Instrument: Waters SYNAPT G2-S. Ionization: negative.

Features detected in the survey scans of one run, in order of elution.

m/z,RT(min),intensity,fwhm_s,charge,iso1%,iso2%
431.263,7.29,7.9e2,32,-,-,-
243.159,7.38,1.9e3,17,-,-,-
457.243,7.38,1.5e3,41,-,-,-
253.180,7.38,1.4e3,28,-,-,-
197.154,7.38,9.5e2,24,-,-,-
370.229,7.38,4.3e2,17,-,-,-
359.169,7.43,2.3e3,24,-,-,-
467.225,7.43,2.2e3,40,1,30,-
491.320,7.43,2.1e3,33,-,-,-
307.153,7.43,1.6e3,24,-,-,-
277.143,7.43,9.6e2,52,-,-,-
445.278,7.43,8.3e2,20,-,-,-
256.162,7.43,6.9e2,32,-,-,-
321.169,7.43,6.4e2,25,-,-,-
525.267,7.43,5.3e2,32,-,-,-
353.197,7.51,1.1e3,66,-,-,-
393.188,7.51,9.1e2,28,-,-,-
471.294,7.51,7.4e2,20,-,-,-
457.278,7.51,7.3e2,32,-,-,-
267.160,7.51,6.1e2,32,-,-,-
249.149,7.51,4.6e2,28,-,-,-
377.231,7.51,4.1e2,36,-,-,-
537.265,7.51,4.0e2,35,-,-,-
493.241,7.57,2.0e3,17,1,20,-
209.154,7.57,1.9e3,24,-,-,-
463.193,7.57,1.9e3,32,1,32,-
489.210,7.57,1.3e3,20,-,-,-
479.263,7.57,1.3e3,40,-,-,-
371.206,7.57,9.6e2,28,-,-,-
459.258,7.57,9.6e2,45,-,-,-
383.205,7.57,7.5e2,20,-,-,-
279.160,7.57,6.4e2,33,-,-,-
329.195,7.57,5.4e2,20,-,-,-
461.273,7.57,4.7e2,23,-,-,-
361.222,7.65,2.7e3,28,-,-,-
381.226,7.65,2.5e3,20,-,-,-
591.352,7.65,1.9e3,15,-,-,-
593.369,7.65,4.6e2,20,-,-,-
448.264,7.65,4.4e2,37,-,-,-
385.186,7.65,3.1e2,32,-,-,-
176.895,7.65,2.6e2,40,-,-,-
162.023,7.65,2.4e2,28,-,-,-
279.613,7.71,2.6e3,25,2,36,-
473.273,7.71,2.6e3,16,-,-,-
425.252,7.71,1.8e3,20,1,33,-
441.173,7.71,1.7e3,16,-,-,-
481.278,7.71,1.3e3,45,-,-,-
197.155,7.71,1.2e3,16,-,-,-
373.222,7.71,8.1e2,20,-,-,-
118.927,7.71,6.3e2,61,-,-,-
513.306,7.71,6.0e2,37,-,-,-
335.148,7.71,4.3e2,37,-,-,-
239.586,7.71,2.1e2,36,-,-,-
397.185,7.77,2.4e3,12,-,-,-
425.199,7.77,1.9e3,20,-,-,-
341.196,7.77,1.6e3,28,-,-,-
469.278,7.77,1.5e3,48,1,27,-
605.330,7.77,7.4e2,20,-,-,-
165.979,7.77,5.9e2,45,-,-,-
315.254,7.85,1.9e3,20,-,-,-
343.210,7.85,1.9e3,20,-,-,-
379.212,7.85,1.5e3,20,-,-,-
257.175,7.85,1.2e3,25,-,-,-
395.242,7.85,7.3e2,20,-,-,-
483.294,7.85,5.9e2,40,-,-,-
192.929,7.85,4.4e2,71,-,-,-
206.897,7.85,4.2e2,56,-,-,-
339.164,7.85,2.4e2,43,-,-,-
239.902,7.85,2.3e2,25,-,-,-
285.118,7.85,2.3e2,28,-,-,-
423.238,7.90,6.1e2,36,-,-,-
423.201,7.90,4.5e2,16,-,-,-
473.312,7.90,3.7e2,21,-,-,-
409.223,7.90,2.7e2,25,-,-,-
187.097,7.90,1.6e2,23,-,-,-
385.221,7.98,2.0e3,16,-,-,-
341.178,7.98,1.9e2,59,-,-,-
313.237,8.12,2.6e3,20,-,-,-
183.013,8.12,4.5e2,25,-,-,-
330.899,8.12,2.9e2,51,-,-,-
478.844,8.12,2.2e2,36,-,-,-
225.561,8.12,2.0e2,28,-,-,-
148.920,8.12,1.6e2,43,-,-,-
271.063,8.18,1.2e3,12,-,-,-
393.170,8.18,1.1e3,31,1,25,-
174.864,8.18,3.4e2,96,-,-,-
101.941,8.18,1.5e2,28,-,-,-
539.243,8.18,1.5e2,33,-,-,-
441.249,8.23,1.1e3,15,1,34,-
191.018,8.23,2.2e2,44,-,-,-
231.931,8.23,1.8e2,48,-,-,-
150.915,8.31,5.6e2,107,-,-,-
411.236,8.31,4.1e2,36,-,-,-
118.933,8.31,2.3e2,56,-,-,-
315.253,8.37,1.3e3,16,-,-,-
166.909,8.37,1.5e2,41,-,-,-
529.143,8.37,1.2e2,33,-,-,-
265.147,8.45,2.5e3,116,1,15,-
485.276,8.45,6.6e2,16,-,-,-
232.057,8.45,2.8e2,44,-,-,-
187.941,8.45,2.7e2,21,-,-,-
295.136,8.51,3.0e2,36,-,-,-
529.301,8.64,4.2e2,15,-,-,-
283.109,8.70,2.1e2,23,-,-,-
489.275,8.78,2.8e2,36,-,-,-
614.818,8.78,1.7e2,25,-,-,-
425.254,8.78,1.6e2,23,-,-,-
297.243,8.84,2.3e3,12,-,-,-
315.253,8.84,1.5e3,16,-,-,-
343.248,8.84,8.9e2,16,-,-,-
271.226,8.84,7.3e2,56,-,-,-
269.212,8.84,6.6e2,23,-,-,-
183.012,8.84,3.1e2,68,-,-,-
128.928,8.84,1.7e2,20,-,-,-
240.910,8.92,3.9e2,48,-,-,-
473.281,8.97,1.2e3,32,-,-,-
309.174,8.97,4.8e2,35,-,-,-
305.174,8.97,3.5e2,40,-,-,-
279.164,8.97,2.6e2,48,-,-,-
174.955,8.97,1.7e2,23,-,-,-
260.915,9.05,3.4e2,97,-,-,-
349.204,9.05,2.2e2,20,-,-,-
367.213,9.05,2.1e2,25,-,-,-
250.840,9.05,1.9e2,31,-,-,-
312.204,9.11,7.7e2,23,-,-,-
328.903,9.11,5.7e2,60,-,-,-
307.194,9.11,4.0e2,32,-,-,-
337.203,9.11,3.4e2,52,-,-,-
257.209,9.11,2.2e2,25,-,-,-
187.098,9.11,1.9e2,40,-,-,-
264.160,9.17,8.9e2,12,-,-,-
299.094,9.17,4.7e2,12,-,-,-
395.244,9.17,4.0e2,45,-,-,-
367.243,9.17,4.0e2,15,-,-,-
283.229,9.17,2.2e2,48,-,-,-
266.151,9.25,4.5e2,117,-,-,-
148.900,9.25,1.9e2,43,-,-,-
311.168,9.30,9.6e2,64,-,-,-
396.889,9.30,5.0e2,80,-,-,-
824.789,9.30,2.2e2,32,-,-,-
297.243,9.38,1.8e3,16,1,24,-
102.948,9.38,5.2e2,32,-,-,-
258.915,9.44,9.7e2,36,-,-,-
377.272,9.44,6.6e2,52,-,-,-
146.938,9.44,5.3e2,80,-,-,-
254.925,9.44,4.7e2,36,-,-,-
195.906,9.44,4.6e2,56,-,-,-
285.244,9.44,3.4e2,32,-,-,-
179.056,9.44,3.2e2,53,-,-,-
682.811,9.44,3.0e2,32,-,-,-
165.006,9.44,2.7e2,28,-,-,-
196.903,9.44,2.4e2,104,-,-,-
194.905,9.52,1.9e3,172,-,-,-
326.902,9.52,1.1e3,61,-,-,-
394.890,9.52,9.7e2,40,-,-,-
478.846,9.52,6.7e2,41,-,-,-
177.903,9.52,6.0e2,36,-,-,-
332.843,9.52,4.4e2,68,-,-,-
191.019,9.52,3.6e2,65,-,-,-
195.050,9.52,3.6e2,53,-,-,-
296.888,9.52,3.5e2,56,-,-,-
516.823,9.52,3.3e2,28,-,-,-
436.782,9.52,3.1e2,53,-,-,-
477.198,9.52,2.7e2,20,-,-,-
620.767,9.52,2.6e2,28,-,-,-
196.023,9.52,2.6e2,64,-,-,-
636.738,9.52,2.5e2,40,-,-,-
172.991,9.52,2.4e2,56,-,-,-
192.912,9.52,1.7e2,25,-,-,-
206.897,9.58,1.2e3,68,-,-,-
216.853,9.58,1.1e3,32,-,-,-
190.928,9.58,9.5e2,69,-,-,-
165.979,9.58,8.1e2,108,-,-,-
114.934,9.58,7.7e2,48,-,-,-
410.858,9.58,6.8e2,52,-,-,-
256.845,9.58,6.4e2,36,-,-,-
104.954,9.58,5.7e2,73,-,-,-
294.829,9.58,4.8e2,28,-,-,-
384.860,9.58,3.8e2,36,-,-,-
180.899,9.58,3.6e2,48,-,-,-
341.199,9.58,3.4e2,15,-,-,-
826.715,9.58,3.4e2,25,-,-,-
840.695,9.58,3.3e2,48,-,-,-
272.885,9.58,2.7e2,45,-,-,-
462.877,9.58,2.6e2,63,-,-,-
612.810,9.58,2.4e2,43,-,-,-
330.895,9.58,1.6e2,43,-,-,-
117.929,9.64,1.8e3,233,-,-,-
118.927,9.64,7.4e2,56,-,-,-
358.845,9.64,6.8e2,92,-,-,-
300.264,9.64,5.9e2,43,-,-,-
264.856,9.64,5.1e2,43,-,-,-
630.795,9.64,4.6e2,61,-,-,-
135.895,9.64,4.5e2,76,-,-,-
184.876,9.64,3.1e2,60,-,-,-
552.778,9.64,3.0e2,35,-,-,-
656.883,9.64,2.9e2,65,-,-,-
696.768,9.64,2.3e2,32,-,-,-
153.032,9.64,2.1e2,40,-,-,-
280.990,9.64,2.0e2,25,-,-,-
836.763,9.64,1.9e2,56,-,-,-
279.161,9.64,1.7e2,32,-,-,-
327.126,9.72,2.1e3,16,-,-,-
102.957,9.72,1.5e3,237,-,-,-
431.190,9.72,1.3e3,53,1,39,-
426.832,9.72,6.6e2,40,-,-,-
772.784,9.72,4.3e2,56,-,-,-
510.793,9.72,4.3e2,53,-,-,-
510.879,9.72,4.3e2,129,-,-,-
176.896,9.72,4.1e2,25,-,-,-
183.016,9.72,4.1e2,40,-,-,-
142.997,9.72,3.9e2,45,-,-,-
100.926,9.72,3.7e2,109,-,-,-
184.916,9.72,3.5e2,48,-,-,-
186.938,9.72,3.3e2,60,-,-,-
528.850,9.72,2.7e2,196,-,-,-
376.903,9.72,2.6e2,84,-,-,-
266.853,9.72,2.5e2,28,-,-,-
844.700,9.72,2.1e2,36,-,-,-
798.805,9.72,2.1e2,32,-,-,-
196.869,9.72,2.0e2,51,-,-,-
238.835,9.77,1.3e3,71,-,-,-
222.840,9.77,9.1e2,53,-,-,-
353.141,9.77,7.5e2,12,-,-,-
199.851,9.77,4.5e2,76,-,-,-
662.826,9.77,4.2e2,40,-,-,-
546.834,9.77,3.8e2,84,-,-,-
730.814,9.77,3.7e2,28,-,-,-
596.836,9.77,3.3e2,76,-,-,-
444.890,9.77,3.2e2,48,-,-,-
205.937,9.77,3.1e2,49,-,-,-
578.864,9.77,2.6e2,56,-,-,-
606.865,9.77,2.0e2,16,-,-,-
720.697,9.77,1.6e2,28,-,-,-
342.871,9.85,1.2e3,73,1,25,-
562.806,9.85,6.6e2,33,-,-,-
578.779,9.85,4.4e2,40,-,-,-
646.768,9.85,3.5e2,81,-,-,-
698.782,9.85,3.3e2,68,-,-,-
814.695,9.85,3.0e2,76,-,-,-
704.722,9.85,2.9e2,61,-,-,-
284.840,9.85,2.8e2,36,-,-,-
250.963,9.85,2.7e2,40,-,-,-
384.767,9.85,2.7e2,33,-,-,-
217.854,9.85,2.5e2,40,-,-,-
468.819,9.85,2.5e2,40,-,-,-
814.773,9.85,2.4e2,60,-,-,-
167.034,9.85,2.0e2,88,-,-,-
484.791,9.85,2.0e2,36,-,-,-
200.858,9.91,2.0e3,89,-,-,-
274.884,9.91,1.7e3,76,1,22,-
101.934,9.91,9.5e2,160,-,-,-
306.822,9.91,8.1e2,64,1,28,-
290.858,9.91,7.0e2,28,-,-,-
240.928,9.91,5.9e2,56,-,-,-
154.947,9.91,5.0e2,99,-,-,-
798.708,9.91,4.0e2,48,-,-,-
239.835,9.91,3.8e2,25,-,-,-
238.813,9.91,3.6e2,84,-,-,-
500.764,9.91,3.3e2,40,-,-,-
748.782,9.91,3.0e2,48,-,-,-
348.815,9.91,2.8e2,52,-,-,-
300.809,9.91,2.3e2,36,-,-,-
820.713,9.91,1.6e2,33,-,-,-
178.051,9.99,1.3e3,280,-,-,-
407.185,9.99,6.2e2,41,-,-,-
494.818,9.99,5.6e2,43,-,-,-
374.812,9.99,5.6e2,36,-,-,-
542.826,9.99,5.4e2,56,-,-,-
433.188,9.99,5.2e2,60,-,-,-
782.730,9.99,4.0e2,28,-,-,-
714.751,9.99,3.7e2,76,-,-,-
762.757,9.99,3.6e2,45,-,-,-
746.784,9.99,3.1e2,104,-,-,-
756.732,9.99,3.0e2,16,-,-,-
111.009,9.99,2.2e2,101,-,-,-
846.708,9.99,2.0e2,36,-,-,-
848.722,9.99,1.8e2,28,-,-,-
212.910,10.05,6.2e2,45,-,-,-
201.858,10.05,5.0e2,53,-,-,-
312.835,10.05,4.8e2,61,-,-,-
474.838,10.05,4.7e2,52,-,-,-
442.807,10.05,3.9e2,60,-,-,-
740.842,10.05,3.2e2,80,-,-,-
814.678,10.05,3.2e2,32,-,-,-
500.834,10.05,3.0e2,20,-,-,-
526.762,10.05,2.6e2,64,-,-,-
652.795,10.05,2.5e2,20,-,-,-
341.206,10.05,2.3e2,28,-,-,-
254.808,10.05,1.8e2,51,-,-,-
136.892,10.11,1.5e3,264,-,-,-
102.932,10.11,4.4e2,33,-,-,-
348.884,10.11,4.0e2,61,-,-,-
198.864,10.11,3.4e2,36,-,-,-
324.889,10.11,3.3e2,80,-,-,-
432.850,10.11,2.9e2,36,-,-,-
806.741,10.11,2.3e2,48,-,-,-
654.789,10.11,2.0e2,28,-,-,-
128.928,10.19,7.3e2,48,-,-,-
202.858,10.19,2.5e2,36,-,-,-
225.954,10.19,2.1e2,28,-,-,-
764.764,10.19,1.7e2,44,-,-,-
490.810,10.19,1.5e2,20,-,-,-
235.017,10.19,1.5e2,56,-,-,-
340.202,10.24,1.1e3,41,-,-,-
469.898,10.24,2.2e2,28,-,-,-
207.898,10.24,2.1e2,64,-,-,-
628.779,10.24,2.0e2,53,-,-,-
307.194,10.32,1.2e3,40,-,-,-
308.915,10.32,4.7e2,101,-,-,-
142.927,10.32,4.5e2,36,-,-,-
584.791,10.32,2.4e2,71,-,-,-
846.718,10.32,2.3e2,48,-,-,-
638.818,10.32,2.2e2,61,-,-,-
374.821,10.32,1.8e2,33,-,-,-
620.758,10.32,1.5e2,44,-,-,-
798.723,10.32,1.5e2,36,-,-,-
610.813,10.38,4.4e2,96,-,-,-
141.923,10.38,3.5e2,108,-,-,-
280.897,10.38,3.4e2,61,-,-,-
280.989,10.38,3.3e2,28,-,-,-
272.886,10.38,2.7e2,52,-,-,-
442.799,10.38,2.6e2,69,-,-,-
406.852,10.38,2.4e2,33,-,-,-
328.809,10.38,2.3e2,31,-,-,-
184.864,10.38,2.3e2,20,-,-,-
664.823,10.38,1.8e2,41,-,-,-
772.793,10.46,5.8e2,79,-,-,-
484.860,10.46,5.5e2,63,-,-,-
128.959,10.46,3.7e2,64,-,-,-
307.160,10.46,3.4e2,20,-,-,-
510.887,10.46,3.4e2,41,-,-,-
756.823,10.46,3.3e2,28,-,-,-
236.961,10.46,3.2e2,59,-,-,-
334.924,10.46,2.7e2,44,-,-,-
594.752,10.46,2.3e2,28,-,-,-
239.068,10.46,1.9e2,40,-,-,-
568.749,10.46,1.9e2,28,-,-,-
132.901,10.46,1.8e2,48,-,-,-
842.707,10.46,1.7e2,28,-,-,-
369.172,10.52,6.3e2,28,-,-,-
442.891,10.52,5.5e2,64,-,-,-
432.846,10.52,3.6e2,12,-,-,-
199.849,10.52,2.2e2,33,-,-,-
333.927,10.52,2.0e2,48,-,-,-
292.988,10.52,2.0e2,28,-,-,-
321.210,10.52,1.8e2,40,-,-,-
265.901,10.57,4.0e2,36,-,-,-
554.853,10.57,2.9e2,95,-,-,-
774.789,10.57,2.6e2,43,-,-,-
578.864,10.57,2.5e2,107,-,-,-
518.818,10.57,2.5e2,28,-,-,-
230.900,10.57,2.0e2,64,-,-,-
213.037,10.57,1.9e2,59,-,-,-
326.187,10.57,1.8e2,61,-,-,-
606.872,10.57,1.4e2,44,-,-,-
165.041,10.65,3.8e2,40,-,-,-
668.765,10.65,3.8e2,28,-,-,-
762.766,10.65,3.3e2,48,-,-,-
458.859,10.65,2.5e2,40,-,-,-
327.126,10.65,2.1e2,64,-,-,-
768.706,10.65,1.9e2,36,-,-,-
223.840,10.65,1.6e2,36,-,-,-
337.205,10.71,1.1e3,33,-,-,-
688.827,10.71,7.6e2,109,-,-,-
840.781,10.71,5.4e2,24,-,-,-
630.788,10.71,2.2e2,56,-,-,-
538.879,10.71,2.1e2,53,-,-,-
553.858,10.71,1.6e2,41,-,-,-
848.716,10.71,1.3e2,31,-,-,-
792.853,10.71,1.2e2,28,-,-,-
636.826,10.79,3.6e2,28,-,-,-
694.774,10.79,3.3e2,40,-,-,-
271.063,10.79,3.3e2,107,-,-,-
712.743,10.79,2.5e2,64,-,-,-
296.871,10.79,2.1e2,31,-,-,-
360.971,10.79,1.5e2,67,-,-,-
263.875,10.79,1.4e2,31,-,-,-
244.975,10.84,5.2e2,31,-,-,-
183.005,10.84,1.9e2,24,-,-,-
385.936,10.92,2.8e2,84,-,-,-
173.083,10.92,2.7e2,31,-,-,-
374.816,10.92,2.6e2,33,-,-,-
600.774,10.92,2.2e2,40,-,-,-
265.873,10.92,1.8e2,72,-,-,-
333.134,10.98,7.3e2,23,-,-,-
365.140,10.98,4.5e2,43,-,-,-
183.013,10.98,4.0e2,56,-,-,-
680.800,10.98,3.3e2,84,-,-,-
191.018,10.98,2.1e2,28,-,-,-
294.180,10.98,1.2e2,15,-,-,-
104.954,11.04,5.0e2,151,-,-,-
652.778,11.04,2.5e2,41,-,-,-
432.853,11.12,5.1e2,23,-,-,-
196.947,11.12,4.7e2,76,-,-,-
342.876,11.12,4.1e2,31,-,-,-
309.174,11.12,3.3e2,120,-,-,-
181.976,11.12,2.6e2,69,-,-,-
235.022,11.12,2.0e2,33,-,-,-
469.904,11.12,1.2e2,44,-,-,-
